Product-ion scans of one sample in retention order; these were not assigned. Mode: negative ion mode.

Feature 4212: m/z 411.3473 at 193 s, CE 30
50.1059/33
59.0139/100
68.6806/35
73.8487/32
74.2204/31
82.4307/35
84.1384/32
143.6208/34
188.2666/32
273.4630/33

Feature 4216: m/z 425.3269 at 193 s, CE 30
59.0140/15
150.9888/100
212.2036/12
279.8759/13
365.1658/51
425.3214/60

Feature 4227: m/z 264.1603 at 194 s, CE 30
53.0741/11
149.0123/11
166.9364/11
264.1613/100

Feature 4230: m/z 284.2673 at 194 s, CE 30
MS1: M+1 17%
59.0137/15
138.9458/9
280.8536/9
284.2671/100

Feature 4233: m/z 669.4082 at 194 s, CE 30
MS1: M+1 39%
75.8080/4
141.0169/100
176.9687/5

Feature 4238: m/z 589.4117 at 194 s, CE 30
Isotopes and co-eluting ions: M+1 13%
100.8654/6
113.0364/6
224.0712/10
225.0729/7
271.9759/6
273.0336/6
288.2927/87
289.2961/97
290.2993/91
513.3706/16
514.3745/22
515.3743/100

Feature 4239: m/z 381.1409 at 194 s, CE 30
57.9946/11
91.0220/44
96.8713/15
98.0518/15
159.0842/100

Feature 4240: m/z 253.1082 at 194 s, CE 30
51.2290/17
53.6523/18
57.7594/16
63.8380/17
183.1120/15
183.4272/18
209.1546/100

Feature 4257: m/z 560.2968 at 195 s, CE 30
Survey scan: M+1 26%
281.2486/100
282.2541/6
478.2943/15

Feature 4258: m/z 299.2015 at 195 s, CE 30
59.0138/4
73.0296/2
87.0087/4
89.0970/3
153.9552/2
217.0028/5
295.7554/3
299.2021/100

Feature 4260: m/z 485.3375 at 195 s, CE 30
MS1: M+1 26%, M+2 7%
59.0140/6
288.2926/100
289.2977/4
485.3390/6

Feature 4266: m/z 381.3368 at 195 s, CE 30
59.0140/8
83.0990/7
91.0219/33
159.0845/100
299.2021/14
314.1486/6
381.3406/83

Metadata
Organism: Caenorhabditis elegans
MS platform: Thermo Orbitrap ID-X Tribrid
Study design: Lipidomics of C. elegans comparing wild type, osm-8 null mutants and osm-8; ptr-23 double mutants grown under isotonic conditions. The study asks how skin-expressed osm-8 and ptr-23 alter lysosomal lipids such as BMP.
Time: day 1 adult
Method: negative mode lipidomics, C18
Material: whole worms (day 1 adults)
Genotype: osm-8(dr170) mutant
Medium: NGM plates with OP50, 51 mM NaCl
Title: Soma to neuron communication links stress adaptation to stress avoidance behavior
